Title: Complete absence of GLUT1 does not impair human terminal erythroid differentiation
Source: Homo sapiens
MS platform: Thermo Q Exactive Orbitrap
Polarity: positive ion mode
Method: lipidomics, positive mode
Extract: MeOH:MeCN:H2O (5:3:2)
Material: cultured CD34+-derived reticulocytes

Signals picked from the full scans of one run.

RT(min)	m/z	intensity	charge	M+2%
3.67	316.2121	2.4e4	-	-
3.67	502.3740	2.2e4	-	-
3.69	559.4934	5.3e4	1	-
3.69	261.1485	3.3e4	-	-
3.69	780.5495	2.6e4	-	-
3.69	211.1693	2.4e4	-	-
3.69	570.4567	2.2e4	-	-
3.71	267.2319	2.6e4	-	-
3.71	425.3628	2.5e4	-	-
3.71	239.2006	2.4e4	-	-
3.74	197.1173	5.3e4	-	-
3.74	768.5894	2.6e4	-	-
3.74	796.6179	2.5e4	-	-
3.74	460.2895	2.3e4	-	-
3.74	270.1700	2.2e4	-	-
3.76	492.4047	1.0e5	-	-
3.76	281.2474	3.5e4	-	-
3.76	259.1904	2.4e4	-	-
3.76	151.0965	2.3e4	-	-
3.76	210.1132	2.2e4	-	-
3.78	505.1984	4.3e4	-	-
3.78	546.9555	2.9e4	-	-
3.80	457.1986	5.7e4	-	-
3.80	448.9784	4.9e4	-	-
3.80	198.1853	4.6e4	-	-
3.80	139.1118	4.5e4	-	-
3.80	432.2457	3.9e4	-	-
3.80	221.1537	2.9e4	-	-
3.80	316.2120	2.7e4	-	-
3.80	546.3997	2.1e4	-	-
3.82	479.3925	9.8e4	-	-
3.82	267.1591	6.8e4	-	-
3.82	300.9463	6.0e4	-	-
3.82	141.0910	5.5e4	-	-
3.82	195.1017	4.7e4	-	-
3.82	413.2319	4.3e4	-	-
3.82	199.1693	4.2e4	-	-
3.82	314.1468	3.3e4	-	-
3.82	332.1703	3.2e4	-	-
3.82	211.0965	3.1e4	-	-
3.82	263.1640	2.6e4	-	-
3.82	244.1543	2.5e4	-	-
3.82	140.1070	2.4e4	-	-
3.82	178.1226	2.3e4	-	-
3.84	285.2981	1.3e5	-	-
3.84	233.1537	3.2e4	-	-
3.87	211.1328	7.2e4	-	-
3.87	720.4098	5.2e4	-	-
3.87	325.2009	4.9e4	-	-
3.87	277.1434	3.5e4	-	-
3.87	433.0047	3.3e4	-	-
3.87	359.1856	2.4e4	-	-
3.89	284.9723	1.5e5	-	-
3.89	527.3195	1.1e5	-	-
3.89	202.9693	5.8e4	-	-
3.89	186.9955	5.4e4	-	-
3.89	225.1124	3.7e4	-	-
3.89	530.9818	3.6e4	-	-
3.89	136.9402	3.4e4	-	-
3.89	464.9526	3.2e4	-	-
3.89	218.9433	3.1e4	-	-
3.89	313.2373	2.7e4	-	-
3.89	355.2848	2.5e4	-	-
3.89	157.1223	2.1e4	-	-
3.91	184.1697	9.1e4	-	-
3.91	220.1696	4.7e4	-	-
3.91	234.1335	2.5e4	-	-
3.91	327.0080	2.2e4	-	-
3.91	209.1083	2.1e4	-	-
3.93	339.3452	8.9e4	-	-
3.93	336.2015	4.9e4	-	-
3.93	181.0859	4.5e4	-	-
3.93	209.1132	4.5e4	-	-
3.93	493.4080	3.9e4	-	-
3.93	293.2108	3.0e4	-	-
3.93	183.1381	2.8e4	-	-
3.93	366.9755	2.8e4	-	-
3.93	413.1920	2.7e4	-	-
3.93	260.1487	2.7e4	-	-
3.93	325.1644	2.6e4	-	-
3.93	283.1750	2.3e4	-	-
3.93	508.2905	2.2e4	-	-
3.95	170.1732	8.6e4	-	-
3.95	131.1625	6.4e4	-	-
3.95	449.2727	5.5e4	-	-
3.95	526.2812	4.1e4	-	-
3.95	271.1539	3.7e4	-	-
3.95	226.1801	3.5e4	-	-
3.95	479.2845	3.1e4	-	-
3.95	454.2356	2.9e4	-	-
3.95	278.1597	2.8e4	-	-
3.95	401.1958	2.8e4	-	-
3.95	362.1809	2.6e4	-	-
3.95	198.1125	2.3e4	-	-
3.95	394.3463	2.2e4	-	-
3.95	139.0390	2.0e4	-	-
3.97	660.3528	8.6e4	1	-
3.97	285.2060	2.6e4	-	-
3.97	189.1273	2.1e4	-	-
4.00	230.1393	3.4e4	-	-
4.00	189.0909	2.8e4	-	-
4.00	175.1481	2.5e4	-	-
4.02	219.1382	3.9e4	-	-
4.02	418.2461	3.6e4	-	-
4.02	391.3051	2.6e4	-	-
4.02	364.1965	2.5e4	-	-
4.02	570.4563	2.5e4	-	-
4.02	237.2212	2.4e4	-	-
4.02	151.0965	2.4e4	-	-
4.02	259.1541	2.3e4	-	-
4.04	195.1380	6.5e4	-	-
4.04	297.1696	4.2e4	-	-
4.04	299.2581	3.9e4	-	-
4.04	239.1641	3.9e4	-	-
4.04	404.2278	3.0e4	-	-
4.04	282.1700	2.2e4	-	-
4.06	183.1017	1.0e5	-	-
4.06	574.3163	9.1e4	-	-
4.06	161.0960	9.1e4	-	-
4.06	642.3422	8.7e4	-	-
4.06	239.2248	8.3e4	-	-
4.06	430.2588	6.4e4	-	-
4.06	462.2932	4.3e4	-	-
4.06	248.0347	4.0e4	-	-
4.06	281.1747	3.8e4	-	-
4.06	185.0808	3.6e4	-	-
4.06	288.2533	3.3e4	-	-
4.06	235.1328	3.2e4	-	-
4.06	177.0910	3.1e4	-	-
4.06	149.0961	3.0e4	-	-
4.06	207.1016	2.5e4	-	-
4.06	213.1595	2.3e4	-	-
4.08	412.1881	8.6e4	-	-
4.08	205.0037	4.7e4	-	-
4.08	207.1380	3.6e4	-	-
4.08	299.1494	3.5e4	-	-
4.08	422.2535	3.1e4	-	-
4.08	326.3779	3.0e4	-	-
4.08	292.1752	3.0e4	-	-
4.08	167.0703	3.0e4	-	-
4.08	721.4131	2.8e4	-	-
4.08	272.1492	2.8e4	-	-
4.08	287.1488	2.7e4	-	-
4.08	241.2219	2.6e4	-	-
4.10	394.2488	2.2e4	-	-
4.10	396.1748	2.1e4	-	-
4.13	437.2377	6.8e4	-	-
4.13	227.0832	3.7e4	-	-
4.13	498.2489	2.7e4	-	-
4.13	211.1692	2.5e4	-	-
4.15	173.0961	8.6e4	-	-
4.15	139.0754	7.5e4	-	-
4.15	252.1675	6.7e4	-	-
4.15	357.2787	6.5e4	-	-
4.15	401.1955	2.7e4	-	-
4.15	329.0049	2.5e4	-	-
4.15	308.1856	2.4e4	-	-
4.15	434.2382	2.1e4	-	-
4.17	378.1993	9.8e4	-	-
4.17	341.1747	9.5e4	1	-
4.17	363.2528	4.3e4	-	-
4.17	410.3257	3.0e4	-	-
4.17	401.1590	2.9e4	-	-
4.17	327.1801	2.8e4	-	-
4.17	441.1886	2.7e4	-	-
4.17	399.2491	2.5e4	-	-
4.17	239.2005	2.4e4	-	-
4.17	270.1700	2.4e4	-	-
4.19	228.0196	1.2e5	-	-
4.19	192.1098	1.0e5	-	-
4.19	299.1641	8.9e4	-	-
4.19	334.1859	8.0e4	-	-
4.19	438.2753	6.8e4	-	-
4.19	490.3164	5.7e4	-	-
4.19	318.1911	5.7e4	-	-
4.19	480.3224	5.3e4	-	-
4.19	284.1856	4.8e4	-	-
4.19	186.9940	4.0e4	-	-
4.19	151.1118	3.7e4	-	-
4.19	467.2432	3.2e4	-	-
4.19	285.2424	3.0e4	-	-
4.19	155.0702	3.0e4	-	-
4.19	358.2201	2.5e4	-	-
4.19	182.1176	2.5e4	-	-
4.19	231.1591	2.5e4	-	-
4.19	194.1540	2.5e4	-	-
4.19	176.9831	2.3e4	-	-
4.21	175.1117	4.8e4	-	-
4.21	538.3168	4.2e4	-	-
4.21	169.1223	3.7e4	-	-
4.21	249.1486	3.3e4	-	-
4.21	502.2353	3.0e4	-	-
4.21	225.1849	2.9e4	-	-
4.21	762.4574	2.7e4	-	-
4.21	629.1943	2.4e4	-	-
4.24	378.2174	1.1e5	-	-
4.24	239.1277	5.3e4	-	-
4.24	253.1434	4.3e4	-	-
4.24	734.3894	3.3e4	-	-
4.24	219.1744	3.0e4	-	-
